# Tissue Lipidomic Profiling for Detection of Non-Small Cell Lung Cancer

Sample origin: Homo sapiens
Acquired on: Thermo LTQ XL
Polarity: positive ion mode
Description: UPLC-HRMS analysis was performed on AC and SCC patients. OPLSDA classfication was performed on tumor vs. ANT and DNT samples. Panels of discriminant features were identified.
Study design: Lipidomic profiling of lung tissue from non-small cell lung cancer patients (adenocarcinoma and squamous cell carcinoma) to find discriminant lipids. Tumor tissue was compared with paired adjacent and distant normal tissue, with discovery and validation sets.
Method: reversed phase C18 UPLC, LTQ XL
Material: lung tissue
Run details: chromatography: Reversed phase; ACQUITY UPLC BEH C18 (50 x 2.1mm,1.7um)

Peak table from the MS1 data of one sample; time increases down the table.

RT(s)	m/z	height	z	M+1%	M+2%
948	102.1283	3.2e5	-	-	-
948	843.7435	2.2e5	1	38	3
948	672.6336	6.9e4	1	22	-
953	102.1282	3.3e5	-	-	-
953	103.1122	7.4e4	-	-	-
956	652.6660	7.2e4	1	24	2
959	1054.3121	6.2e5	1	105	102
959	102.1282	3.4e5	-	-	-
959	664.6671	7.6e4	1	24	-
961	992.7820	8.1e4	1	50	-
962	177.0356	1.2e5	-	-	-
965	636.6718	8.2e4	1	25	4
966	121.1231	4.1e5	-	-	-
968	102.1282	3.6e5	-	-	-
968	918.7654	8.8e4	1	33	-
969	968.7834	2.5e5	1	66	-
970	121.1231	4.0e5	-	-	-
970	103.1122	7.3e4	-	-	-
973	1128.3322	4.8e5	1	112	-
974	880.7316	2.3e6	1	64	22
974	894.7664	3.6e5	1	61	10
976	944.7833	3.0e5	1	66	-
980	970.7976	1.3e5	1	46	-
981	868.7508	9.1e4	-	-	-
982	103.1122	7.9e4	-	-	-
984	121.1232	4.1e5	-	-	-
984	921.7864	3.7e5	1	25	2
984	996.8143	1.5e5	1	61	-
985	102.1283	3.4e5	-	-	-
986	1202.3521	4.4e5	1	118	-
988	103.1123	7.8e4	-	-	-
989	844.7521	3.5e5	1	56	6
991	896.7844	2.1e6	1	64	-
992	972.8155	2.3e5	1	66	-
993	870.7688	8.2e5	1	60	17
993	688.6114	7.8e4	1	21	4
995	920.7846	6.5e5	1	67	-
995	946.7997	3.7e5	1	70	-
996	998.8294	8.1e4	1	42	11
997	1467.0294	6.0e5	1	91	41
